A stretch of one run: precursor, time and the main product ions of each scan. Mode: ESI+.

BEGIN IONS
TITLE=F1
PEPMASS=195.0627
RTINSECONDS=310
193.1338 999
150.0792 446
195.0634 173
95.0602 55
END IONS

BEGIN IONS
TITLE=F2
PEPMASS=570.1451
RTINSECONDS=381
260.0202 999
278.0309 747
297.1684 501
570.1469 51
END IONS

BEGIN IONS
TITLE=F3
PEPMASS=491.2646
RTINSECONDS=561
418.2563 999
390.2618 582
462.2466 240
434.2221 198
90.0546 87
END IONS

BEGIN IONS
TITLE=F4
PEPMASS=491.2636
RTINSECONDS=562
418.2562 999
462.2473 274
444.2361 114
END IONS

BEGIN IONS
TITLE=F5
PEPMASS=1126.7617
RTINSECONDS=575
376.2592 999
377.2627 212
751.5099 205
END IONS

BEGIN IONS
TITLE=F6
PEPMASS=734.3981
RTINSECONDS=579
139.0505 999
734.3967 879
128.0707 770
145.0973 704
70.0282 237
197.0920 222
362.2711 55
266.1142 50
330.2431 39
END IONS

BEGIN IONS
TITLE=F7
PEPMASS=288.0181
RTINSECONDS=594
288.0176 999
229.9761 570
272.9949 470
257.9716 332
215.9608 45
END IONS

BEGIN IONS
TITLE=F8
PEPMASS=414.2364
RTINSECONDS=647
414.2363 999
119.0854 648
396.2258 213
135.0790 54
END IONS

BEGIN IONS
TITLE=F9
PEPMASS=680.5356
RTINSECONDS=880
353.2658 999
350.2581 471
515.3945 239
231.1438 86
END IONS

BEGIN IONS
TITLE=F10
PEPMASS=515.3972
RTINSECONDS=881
350.2585 999
231.1440 455
515.3956 382
112.0280 324
223.0496 289
295.1953 225
387.2428 201
313.2054 178
131.0017 175
331.2166 98
240.1489 65
95.0853 63
149.0123 36
71.0851 33
121.0340 30
END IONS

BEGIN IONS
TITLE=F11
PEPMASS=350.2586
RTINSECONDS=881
350.2586 999
131.0017 946
295.1950 554
112.0279 420
313.2061 418
95.0856 121
112.9909 104
71.0855 63
END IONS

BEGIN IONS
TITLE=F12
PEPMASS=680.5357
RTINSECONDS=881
353.2668 999
350.2588 579
515.3965 233
354.2704 147
231.1438 94
END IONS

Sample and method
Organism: Burkholderia cenocepacia
Instrument: impact II
Preparation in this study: Cultures extracted by ethyl acetate liquid-liquid or C18 SPE; dried extracts in 80% MeOH; Kinetex C18 UHPLC, water/MeCN with formic acid, Bruker Impact II Qq-TOF, positive ESI, data-dependent MS/MS.
Sample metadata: treatment: vehicle (DMSO); strain: J2315; medium: SCFM2; time: 48 h; extract: C18 solid-phase extraction
Title: Burkholderia trimethoprim SCFM2vsLB
MassIVE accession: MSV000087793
